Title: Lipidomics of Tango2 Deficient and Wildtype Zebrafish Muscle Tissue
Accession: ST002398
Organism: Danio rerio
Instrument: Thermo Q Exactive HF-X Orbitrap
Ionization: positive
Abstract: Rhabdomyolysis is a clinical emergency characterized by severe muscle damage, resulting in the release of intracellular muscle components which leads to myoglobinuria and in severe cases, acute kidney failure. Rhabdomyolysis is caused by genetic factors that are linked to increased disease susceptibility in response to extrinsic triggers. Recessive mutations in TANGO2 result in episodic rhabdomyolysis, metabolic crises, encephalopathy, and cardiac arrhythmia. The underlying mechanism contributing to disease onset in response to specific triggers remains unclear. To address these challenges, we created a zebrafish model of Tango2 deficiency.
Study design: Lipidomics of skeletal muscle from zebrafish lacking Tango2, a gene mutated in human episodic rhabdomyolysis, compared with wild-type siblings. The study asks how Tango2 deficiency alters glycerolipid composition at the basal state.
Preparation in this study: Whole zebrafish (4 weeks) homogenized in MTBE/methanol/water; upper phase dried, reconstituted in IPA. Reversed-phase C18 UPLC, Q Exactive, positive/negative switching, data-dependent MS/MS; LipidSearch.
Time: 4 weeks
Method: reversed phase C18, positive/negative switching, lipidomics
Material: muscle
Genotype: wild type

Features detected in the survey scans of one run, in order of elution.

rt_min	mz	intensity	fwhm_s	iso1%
1.12	236.149	1.5e7	5	-
1.12	485.359	9.6e6	7	29
1.12	585.376	6.7e6	7	31
1.12	650.396	2.0e6	8	-
1.14	202.180	7.4e6	7	-
1.14	229.155	5.9e6	8	-
1.14	302.196	5.0e6	8	-
1.14	415.321	3.8e6	8	-
1.14	241.155	1.9e6	7	-
1.16	577.280	2.6e7	5	31
1.16	470.385	1.7e7	7	30
1.16	1082.650	9.2e6	5	63
1.16	1087.606	8.0e6	5	56
1.16	204.123	6.6e6	18	-
1.16	381.316	6.2e6	7	-
1.16	291.070	6.0e6	9	-
1.16	261.088	5.8e6	7	-
1.16	555.298	4.9e6	7	49
1.16	497.294	4.2e6	5	-
1.16	1131.569	4.2e6	5	-
1.16	218.139	4.1e6	9	-
1.16	489.231	4.1e6	7	-
1.16	473.236	3.9e6	12	-
1.16	236.078	3.8e6	8	-
1.16	591.300	3.1e6	7	-
1.16	547.274	3.1e6	8	-
1.16	545.258	2.9e6	5	-
1.16	305.248	2.9e6	8	-
1.16	551.268	2.8e6	5	-
1.16	258.110	2.8e6	18	-
1.16	457.329	2.7e6	7	-
1.16	291.232	2.7e6	7	-
1.16	435.348	2.7e6	5	-
1.16	761.457	2.6e6	8	-
1.16	419.189	2.5e6	5	-
1.16	246.170	2.4e6	15	-
1.16	283.070	2.4e6	5	-
1.16	605.316	2.2e6	5	-
1.16	365.106	2.2e6	5	-
1.16	649.342	2.2e6	7	-
